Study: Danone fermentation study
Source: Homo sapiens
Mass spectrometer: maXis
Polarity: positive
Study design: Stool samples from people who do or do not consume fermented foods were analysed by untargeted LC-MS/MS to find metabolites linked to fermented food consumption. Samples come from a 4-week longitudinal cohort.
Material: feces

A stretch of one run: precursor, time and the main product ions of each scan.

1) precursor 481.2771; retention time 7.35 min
87.0428 3
93.0693 2
123.0770 4
131.0478 2
134.0903 2
140.0692 2
166.0892 2
207.0986 4
234.2356 3
293.1821 2
303.2711 3
338.2373 2
346.3405 2
384.3445 2
421.2991 3
425.2223 5
427.2253 3
442.2426 2
461.3506 2
464.3721 2
479.3349 52
481.2784 100

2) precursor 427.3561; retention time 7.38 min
81.0710 9
109.1011 9
119.0843 17
121.1009 17
133.1014 9
159.1165 12
163.1484 14
165.0889 30
173.1352 9
175.1460 36
177.0918 11
177.1631 17
187.1453 10
189.1642 17
193.1566 9
201.1624 20
203.1780 13
207.1723 12
215.1796 22
409.3466 43
410.3482 13
427.3583 100

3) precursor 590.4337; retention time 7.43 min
117.0891 100
159.1401 18
175.1337 50
178.1207 38
197.1452 23
233.1732 26
254.1929 17
262.1927 36
276.1268 19
291.1946 22
310.2433 31
333.2756 18
337.1023 21
397.2192 17
441.2365 18
445.2070 19
461.2381 17
533.2609 55
534.2600 23
587.3893 20
587.4336 20
587.8868 22

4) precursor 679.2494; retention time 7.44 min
103.0353 2
155.0832 2
170.1201 2
213.1086 2
284.1511 2
337.1037 51
338.0117 2
338.1083 16
365.1344 100
366.1356 25
367.1353 3
368.1751 2
373.2805 2
477.3072 2
550.2705 2
622.6761 3
675.4523 3
676.0238 2
676.4006 2
677.3617 2
677.4185 7
677.4841 8

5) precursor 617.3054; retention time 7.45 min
204.1581 9
259.0364 14
269.1371 15
275.0170 14
315.0921 18
317.1660 9
319.1878 13
322.7448 9
323.0895 15
331.1043 12
333.2735 10
337.1069 11
389.1691 27
401.2834 12
405.1693 11
544.2313 10
561.2393 31
597.4516 11
614.4593 11
615.3948 10
615.4563 40
617.3069 100

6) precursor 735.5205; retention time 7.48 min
80.0224 6
89.0561 6
117.0887 12
151.1114 7
156.0713 7
261.1814 7
337.1055 13
355.4089 9
366.1425 6
414.2721 7
421.2254 9
445.3223 6
480.2863 7
487.2975 7
505.3654 8
729.6385 8
731.4440 8
732.4581 12
732.5582 7
732.9572 6
733.4463 13
735.5230 100

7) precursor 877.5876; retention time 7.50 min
229.1296 2
267.1150 2
309.2762 5
310.2771 3
314.9336 1
331.9565 1
337.1086 2
403.2806 2
411.3536 1
487.3057 1
497.3606 1
551.3211 1
565.3317 1
712.9752 1
866.9778 1
873.5560 2
873.6399 3
874.5604 2
874.6263 2
874.7326 1
875.5914 4
877.5867 100

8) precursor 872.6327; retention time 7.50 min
89.0563 10
133.0804 5
149.0561 8
163.1533 5
263.2448 5
309.2283 5
309.2785 100
310.2821 11
365.1347 5
395.1940 4
403.2817 5
495.3666 5
497.3578 5
519.2927 5
551.3105 5
575.8326 4
771.5038 5
855.5961 6
859.5746 6
869.5250 8
870.5147 5
872.6311 26

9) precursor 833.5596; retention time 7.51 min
99.0847 1
133.0852 1
191.0714 1
291.1299 1
309.2772 4
310.2791 5
311.2870 1
329.1393 1
355.2445 1
451.3188 2
521.3455 1
523.3353 1
624.6139 1
733.4899 1
819.5879 1
829.5303 1
829.6083 4
830.5164 1
830.5981 3
831.5311 3
831.6205 1
833.5616 100

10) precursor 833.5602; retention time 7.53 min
117.0693 1
133.0861 1
237.1278 1
240.0097 1
286.7030 1
299.0228 1
309.2795 5
310.2866 4
311.2802 1
403.2775 1
551.3135 1
552.3153 1
582.8804 1
673.3293 1
812.5732 1
829.5368 1
829.6174 2
830.3868 1
830.6089 2
831.5128 2
831.5917 1
833.5622 100

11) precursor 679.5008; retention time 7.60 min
89.0602 10
133.0826 7
177.1119 7
309.2780 100
310.2829 17
335.2179 4
337.1050 71
338.1069 12
339.1125 5
354.2966 4
365.1352 96
366.1393 20
441.3629 5
661.4482 4
663.4943 5
676.4295 5
676.4813 5
677.3619 5
677.4131 18
677.4457 19
677.5140 4
679.4944 21

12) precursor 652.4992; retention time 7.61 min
85.1021 1
89.0574 4
121.0999 1
133.0844 4
177.1128 2
309.2790 100
310.2809 22
311.2839 3
337.1039 26
338.1069 5
339.1081 1
635.4740 13
636.4741 5
637.4807 1
649.4228 1
652.5009 50

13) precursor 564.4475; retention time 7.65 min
89.0567 3
97.1002 3
121.1004 4
133.0864 3
135.1162 4
199.1706 2
207.1359 9
247.2395 6
265.2524 28
266.1462 3
266.2545 5
267.1515 2
283.2641 20
284.2664 3
309.2786 100
310.2816 22
311.2847 3
529.4985 4
547.4224 24
547.5066 5
548.4239 7
564.4461 17

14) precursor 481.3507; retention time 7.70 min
479.3430 1
481.3507 100

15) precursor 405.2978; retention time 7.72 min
95.0874 3
105.0323 2
106.0383 2
109.0977 2
117.9552 2
131.0061 2
137.0687 3
163.0755 3
164.0768 2
195.1029 3
203.0456 2
233.0307 3
240.1111 2
271.1248 2
280.2266 2
280.2596 2
351.4250 2
357.2378 4
398.8961 2
403.2496 2
403.3213 2
405.2974 100

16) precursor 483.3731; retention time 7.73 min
81.0698 2
83.0848 5
89.0601 2
97.0999 2
99.0805 3
115.0737 2
125.0943 2
145.1048 2
156.1370 3
189.1145 11
209.1241 2
222.9077 2
227.1030 2
228.1097 3
443.2498 2
480.3715 2
480.5458 2
481.3532 100
481.4954 2
481.5486 5
481.8390 3
483.3742 94

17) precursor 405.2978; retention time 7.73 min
133.1028 4
143.0722 5
154.1149 5
156.1410 5
161.1078 3
163.0663 4
170.0013 3
174.1332 3
184.0758 6
193.1750 3
221.1542 3
222.1138 3
266.9718 5
267.1516 3
284.8840 3
295.1432 4
323.2209 3
326.2445 4
342.6804 5
345.3152 3
358.2863 3
405.2979 100

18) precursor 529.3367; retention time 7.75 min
89.0577 7
138.0559 7
143.0993 8
161.0980 7
185.1726 12
195.0660 11
227.1336 8
228.0928 7
245.1383 14
246.1417 7
251.0540 9
269.0741 7
325.1176 8
339.2870 16
353.2090 11
381.2018 12
431.1982 8
431.3030 9
445.2708 9
509.3912 9
526.3773 100
527.3773 48

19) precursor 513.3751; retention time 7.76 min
133.0929 5
135.1152 4
136.1188 5
138.0210 6
142.1251 6
151.1006 5
155.1435 5
170.0882 5
193.1217 5
207.0652 4
213.1267 8
241.1942 5
277.1744 7
283.2842 5
438.9197 5
475.0560 5
498.8390 5
505.1607 4
510.2955 7
511.3313 15
511.3780 16
513.3763 100

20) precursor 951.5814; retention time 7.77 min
81.0669 3
83.0819 2
133.0842 2
171.0455 4
238.1848 2
337.1082 3
402.2937 2
416.0468 2
445.3306 2
489.3379 3
533.3607 3
538.3655 2
551.3159 2
561.4045 2
563.3020 2
570.3322 2
580.4352 3
609.3195 3
647.7545 3
949.5460 4
949.6043 3
951.5760 100

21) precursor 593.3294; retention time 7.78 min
85.0970 9
179.1433 6
212.9942 7
213.1205 9
262.2216 6
291.2211 5
294.6814 6
308.0019 6
309.2897 7
310.3130 11
315.7320 7
334.1764 5
373.2492 7
537.2710 13
538.2620 10
563.4100 7
590.3801 6
590.6271 6
591.3094 6
591.3802 15
591.4169 16
593.3281 100

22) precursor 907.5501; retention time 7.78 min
252.1309 3
276.1038 2
293.2162 2
313.2383 3
357.2585 4
395.8991 2
445.2986 2
449.3251 6
483.3822 4
510.3608 2
529.3622 2
537.0552 3
542.3888 4
547.2534 3
565.3438 3
593.3286 5
663.3673 3
844.6130 2
865.5554 3
904.6549 3
905.4485 3
907.5532 100

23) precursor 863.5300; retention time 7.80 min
117.0863 2
151.0202 2
154.8301 2
173.0959 2
227.1270 3
285.8796 2
300.1532 2
350.2975 3
357.2630 3
367.2218 2
397.2474 2
415.1873 2
445.2925 5
503.2366 2
525.2936 4
549.3788 4
645.5694 2
817.5529 4
861.0257 2
861.5603 5
861.6179 3
863.5270 100

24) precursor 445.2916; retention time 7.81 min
83.0481 2
123.1145 5
161.0939 2
161.1356 2
165.0892 9
191.1419 2
205.1227 3
215.1445 2
219.1519 3
233.0657 2
275.2393 3
342.3481 2
389.1701 3
399.2417 2
400.1959 3
407.3643 2
427.3287 3
427.3588 5
441.1816 2
443.3467 4
443.3801 3
445.2943 100

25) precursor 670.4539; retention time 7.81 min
117.0900 9
149.0565 5
175.1329 9
215.1407 9
215.1628 5
235.1642 4
255.1577 4
311.2938 6
324.2948 4
341.3013 4
353.2665 3
365.1369 4
650.4857 10
659.4794 6
659.9747 4
667.4241 5
667.4692 10
667.5150 15
667.9811 6
668.4373 6
668.4774 11
670.4583 100

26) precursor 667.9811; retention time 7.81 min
117.0924 26
173.1153 12
175.1314 19
186.1211 24
215.1442 16
244.1635 16
300.2449 16
311.2967 12
323.2939 12
349.2835 11
357.2613 26
361.2638 11
365.1440 11
401.2840 15
621.6495 10
649.4703 14
659.4739 19
659.9810 16
664.2373 11
665.4385 100
666.4406 48
667.9783 13

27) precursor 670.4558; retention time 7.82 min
110.1030 3
142.9445 3
175.1366 5
215.1534 5
216.1357 2
228.8033 3
233.1769 5
244.1683 5
343.1823 3
349.2401 2
365.1089 3
371.2110 2
663.4317 3
666.4395 5
667.3840 3
667.4474 3
667.5058 19
667.9595 5
668.0096 5
668.4071 6
668.5028 9
670.4551 100

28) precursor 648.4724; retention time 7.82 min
117.0887 23
119.0839 4
123.0447 4
166.1249 4
175.1058 4
175.1319 18
195.1419 5
204.1566 7
233.1749 15
262.1908 4
279.1201 4
291.2082 5
329.2216 4
337.0575 4
337.1045 100
338.0622 4
338.1124 24
433.2734 4
641.9107 4
645.3827 4
645.4706 10
645.5814 5

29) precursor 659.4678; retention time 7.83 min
81.0297 31
87.0461 9
117.0888 100
118.0930 15
157.1014 12
175.1312 60
186.1225 40
215.1432 78
231.1708 10
233.1748 31
244.1634 40
273.1895 34
299.7305 9
447.2927 13
487.3174 11
489.3217 11
621.4158 11
635.8926 12
643.4673 22
648.4211 13
656.4287 10
657.4529 20

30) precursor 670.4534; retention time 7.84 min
81.0298 3
87.0428 3
101.0943 3
115.0749 3
190.1188 2
215.1423 4
233.1636 3
243.1575 4
291.2160 3
293.2061 2
302.0897 3
331.2283 4
365.1407 5
371.2230 4
447.2838 4
659.4666 3
663.4202 2
667.5183 9
667.9803 13
668.4936 11
668.8775 3
670.4540 100

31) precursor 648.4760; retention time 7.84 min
87.0420 4
99.0791 5
115.0760 4
117.0882 22
134.0896 4
137.1085 8
146.1089 3
157.1186 4
175.1311 33
204.1503 6
205.1517 4
233.1729 10
262.1913 9
337.1066 100
338.1095 21
349.2673 4
389.2739 3
425.3053 3
645.4026 5
645.4722 9
646.4052 4
646.4924 4

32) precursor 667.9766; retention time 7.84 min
99.0807 27
101.0915 11
117.0894 30
175.1321 11
186.1272 27
213.1107 10
215.1393 11
233.1704 11
244.1673 20
273.1931 12
279.0489 11
291.2271 10
302.2131 10
357.2570 15
365.1413 10
401.2888 14
447.2891 11
659.4635 19
665.4309 100
665.5054 11
666.4385 52
667.9766 24

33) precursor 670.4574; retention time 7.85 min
87.0441 2
117.0896 7
118.0996 3
175.1307 3
186.1246 5
215.1471 4
244.1384 2
244.1667 3
273.1830 6
325.2015 4
365.1245 2
389.2632 3
659.4609 5
660.4336 2
660.4907 3
667.4515 6
667.5057 9
667.9561 6
667.9911 9
668.4426 3
668.4824 6
670.4564 100

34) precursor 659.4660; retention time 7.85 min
81.0293 16
99.0768 10
117.0650 9
117.0894 100
175.1334 35
186.1228 70
215.1437 45
233.1705 24
244.1637 21
264.1897 10
291.2104 12
302.2068 13
331.7318 10
447.3021 10
505.3347 16
563.3740 11
603.4007 9
643.4626 13
644.4520 10
657.3704 13
657.4155 11
657.4846 15

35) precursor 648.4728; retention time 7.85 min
87.0413 4
108.0877 11
117.0897 25
123.0395 5
175.1315 32
192.0687 4
204.1304 4
204.1549 8
233.1738 12
234.1811 5
277.0950 4
291.2206 5
329.2165 4
337.0468 5
337.1049 100
338.0975 7
338.1125 8
413.2986 5
613.4419 6
619.4302 4
645.4744 9
646.4734 6

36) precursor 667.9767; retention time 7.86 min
81.0288 12
99.0811 12
117.0898 28
175.1331 24
215.1450 17
233.1746 17
244.1685 15
273.1847 14
302.2086 12
313.2276 13
323.0894 11
331.2397 10
335.1627 10
339.2491 13
357.2590 27
365.1372 14
401.2798 12
461.7876 11
563.3684 13
659.4839 19
665.4295 100
666.4403 57

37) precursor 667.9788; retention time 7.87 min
117.0894 22
171.0139 9
186.1194 24
215.1476 17
227.1260 10
273.1874 28
325.1893 10
331.2126 14
357.2569 21
371.2357 10
389.2596 9
396.3517 9
401.2874 21
447.2986 9
505.3364 14
506.3399 11
621.4326 12
660.4631 12
665.4365 100
666.3889 10
666.4393 36
667.9778 36

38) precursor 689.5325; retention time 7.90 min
141.0870 10
163.1487 8
175.1229 11
186.1240 8
261.1849 7
279.2318 31
280.2336 18
297.2430 32
309.2531 10
314.2397 7
315.2534 41
355.2578 19
357.2415 13
357.2832 48
358.2851 17
426.3452 8
685.6290 7
686.3842 7
686.4963 12
687.3531 11
687.4200 100
687.4943 47

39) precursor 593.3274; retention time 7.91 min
119.0886 10
135.1141 6
199.1310 9
206.0668 16
239.0935 8
257.0255 17
307.0729 7
310.3178 10
311.3180 9
383.2432 8
402.3586 8
493.2835 7
537.2691 14
557.4294 7
576.3422 7
590.3753 7
590.3960 9
590.4619 7
591.3318 7
591.3994 37
591.7063 6
593.3318 100

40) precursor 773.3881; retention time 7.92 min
87.0430 31
141.1664 32
184.0745 36
195.1381 39
209.1156 45
211.1421 35
244.1278 37
250.1839 35
313.2350 76
401.2859 44
407.3326 42
415.1807 32
459.2066 53
463.3097 36
531.3822 34
589.4542 35
594.5393 37
619.4436 36
769.5060 98
769.5847 41
771.3752 50
773.3812 100

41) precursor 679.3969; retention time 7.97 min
87.0482 3
99.0788 3
117.0896 6
146.1073 3
175.1306 15
201.1696 3
204.1529 10
337.1047 30
338.1075 8
365.1340 100
366.1378 14
367.1358 4
377.7428 4
437.3442 3
659.4673 3
663.4442 5
676.1454 4
677.3424 4
677.3961 12
677.4722 8
677.7001 3
679.4001 47

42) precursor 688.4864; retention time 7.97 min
99.0785 58
117.0891 100
151.0009 53
186.1256 30
198.0067 24
215.1461 47
231.1647 26
232.0582 23
233.1745 23
273.1905 26
357.2786 23
389.2566 25
398.2858 23
445.3290 24
480.2629 24
491.4222 23
497.2776 34
685.4213 29
685.5216 27
686.3284 26
686.4719 27
686.6318 22

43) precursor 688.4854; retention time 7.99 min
115.0714 18
117.0886 100
133.0143 17
141.0180 22
157.1034 14
175.1340 89
176.1335 18
186.1218 32
233.1753 25
235.0390 24
273.1772 26
328.3293 15
337.1144 22
375.2592 17
423.1939 21
479.2635 34
487.3286 26
505.3363 19
685.4515 49
685.5043 26
686.4819 23
688.4855 24

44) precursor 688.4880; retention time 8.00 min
81.0315 26
99.0778 22
115.0732 16
117.0890 73
133.0897 16
137.1308 21
157.1007 14
175.1330 100
186.1227 44
215.1435 15
233.1737 51
244.1629 19
291.2186 28
331.2265 27
445.2758 20
479.2572 25
497.2720 24
540.4713 16
621.4216 27
685.4674 16
685.5195 17
688.4944 36

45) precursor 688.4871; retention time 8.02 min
99.0763 22
115.0762 15
117.0882 100
175.1348 65
186.1255 53
215.1578 18
233.1779 45
244.1664 36
270.7035 16
273.1828 23
291.2151 15
302.2068 28
331.2324 15
357.2785 14
358.2791 18
497.2755 17
661.4446 16
685.4224 16
685.4696 16
686.4349 18
686.4872 28
688.4868 23

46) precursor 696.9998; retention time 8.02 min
99.0816 16
115.0734 11
117.0890 71
135.0981 14
157.1020 11
159.1399 12
175.1328 35
186.1214 22
192.1110 11
215.1434 38
233.1771 21
244.1624 17
255.1602 14
273.1837 21
389.2462 16
401.2397 15
429.2716 12
505.3340 13
552.4622 12
679.4722 28
693.4811 23
696.9982 100

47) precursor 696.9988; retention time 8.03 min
81.0286 18
117.0903 53
175.1327 79
186.1227 32
215.1508 28
233.1768 21
270.7079 24
273.1892 16
311.2883 18
313.1990 15
319.2210 31
331.2274 23
337.1026 20
390.2557 19
429.2872 16
679.4563 19
688.4893 34
689.0336 17
693.4285 16
693.4640 15
694.5161 18
696.9960 100

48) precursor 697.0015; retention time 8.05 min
100.0836 14
101.0942 19
115.0732 12
117.0882 55
175.1305 50
186.1211 17
215.1440 28
233.1756 15
244.1606 17
273.1892 19
291.2242 15
311.2935 100
312.2845 12
313.1975 12
371.2413 14
389.2482 36
505.3300 31
563.3752 18
679.4629 17
688.9916 17
694.5186 19
697.0005 66

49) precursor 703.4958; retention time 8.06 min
113.0573 2
117.0894 3
157.1220 2
175.1307 4
231.1615 2
365.1328 7
401.2173 4
419.2273 2
487.0209 2
670.9827 3
683.5052 3
693.9249 2
699.4777 19
699.5610 2
699.8690 2
699.9774 70
700.4771 40
700.5684 2
700.9866 24
701.3854 3
701.4722 11
703.4971 100

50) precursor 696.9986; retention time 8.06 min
87.0405 16
117.0927 42
143.1064 13
157.1024 16
175.1306 42
186.1202 13
233.1703 36
244.1659 23
273.1930 26
311.2978 100
312.2945 24
423.2288 13
447.2964 26
621.4389 15
622.4269 15
679.4539 16
680.4653 17
688.9980 18
690.5212 13
694.5335 17
695.4740 13
697.0009 82

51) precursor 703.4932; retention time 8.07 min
101.0938 4
117.1299 3
233.1701 4
285.2096 3
365.1355 16
380.2782 4
391.3854 3
403.2455 3
445.2507 3
477.2311 5
517.5378 4
588.1786 5
683.5375 3
687.4848 4
699.3757 5
699.4762 15
699.9773 100
700.4812 76
700.9203 4
700.9780 20
701.4879 21
703.4954 62

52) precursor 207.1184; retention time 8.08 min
83.0595 38
124.0894 30
148.0845 85
149.0821 14
150.0676 19
165.1141 100
166.0574 11
166.0930 27
166.1155 12

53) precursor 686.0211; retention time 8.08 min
87.0389 19
89.0547 16
99.0786 24
115.0778 14
117.0887 96
175.1312 100
176.1381 18
186.1224 67
215.1430 42
233.1743 27
235.1547 13
273.1812 16
302.2100 17
331.2247 22
389.2542 20
429.2876 19
447.2942 44
505.3376 17
506.3277 20
679.4534 16
683.4847 14
683.9756 17

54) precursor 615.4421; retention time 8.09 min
83.0862 2
87.0422 3
95.0863 2
117.0885 2
163.0730 2
177.1121 2
229.9361 2
245.7906 2
291.2235 2
313.2789 2
330.2519 3
341.9612 2
453.7652 2
535.3922 2
599.4390 2
612.2986 2
612.4041 4
612.4291 4
612.4970 2
612.8872 2
613.4469 6
615.4451 100

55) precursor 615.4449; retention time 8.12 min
87.0429 6
99.0804 4
149.0567 4
199.0213 5
247.1811 5
319.1890 6
329.2458 6
343.2209 4
356.0863 9
371.1039 4
419.2344 4
420.7327 4
459.7527 5
535.4128 10
604.4107 10
604.8842 8
611.8860 8
612.4049 8
613.3688 8
613.4141 10
613.4697 7
615.4474 100

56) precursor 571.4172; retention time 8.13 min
124.0659 2
139.1135 2
157.1196 4
167.0815 2
178.1292 2
205.1615 2
233.1652 3
267.2653 7
268.2670 4
285.2823 2
288.1494 2
299.1420 3
313.3040 2
395.2726 2
411.1323 2
560.3558 6
568.5104 3
569.3156 7
569.3875 3
569.4230 2
569.4561 4
571.4171 100

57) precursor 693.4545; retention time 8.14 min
83.0858 7
117.0916 5
153.0894 7
193.1218 7
215.1541 5
233.1706 6
243.1531 7
263.2302 8
268.1674 6
281.2458 17
299.2634 9
300.2665 10
317.2758 8
357.2419 5
357.2796 14
358.2711 7
405.2928 5
447.0843 5
688.9709 5
691.4525 21
691.5099 10
693.4562 100

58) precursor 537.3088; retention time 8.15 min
99.0741 4
117.0862 6
143.1037 5
149.1294 4
173.0846 5
207.0131 4
268.9919 4
281.2969 8
282.2759 30
283.2839 5
299.3118 5
301.2938 5
309.1979 6
310.3152 4
462.2798 6
531.7889 5
534.3763 9
534.4863 4
534.7311 4
535.2870 5
535.4028 9
537.3085 100

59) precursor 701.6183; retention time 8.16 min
117.0889 16
145.0996 10
204.1523 12
337.1054 13
365.1341 10
384.3277 100
385.3290 33
401.3533 45
402.3507 23
609.3313 11
665.6005 73
666.5928 46
667.6105 15
683.6096 55
684.6119 29
698.3891 13
698.4734 40
698.9716 25
699.4023 17
699.4737 86
699.9736 56
701.6215 60

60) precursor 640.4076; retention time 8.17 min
87.0418 29
168.0764 10
177.1101 6
200.1165 6
203.1222 6
227.8368 5
229.1433 8
283.2663 14
285.2860 8
313.2784 10
316.0585 5
325.1999 10
337.0687 5
596.0927 5
617.4133 8
634.3944 6
637.4025 14
637.4442 10
637.9279 23
638.4358 30
638.6024 6
640.4094 100
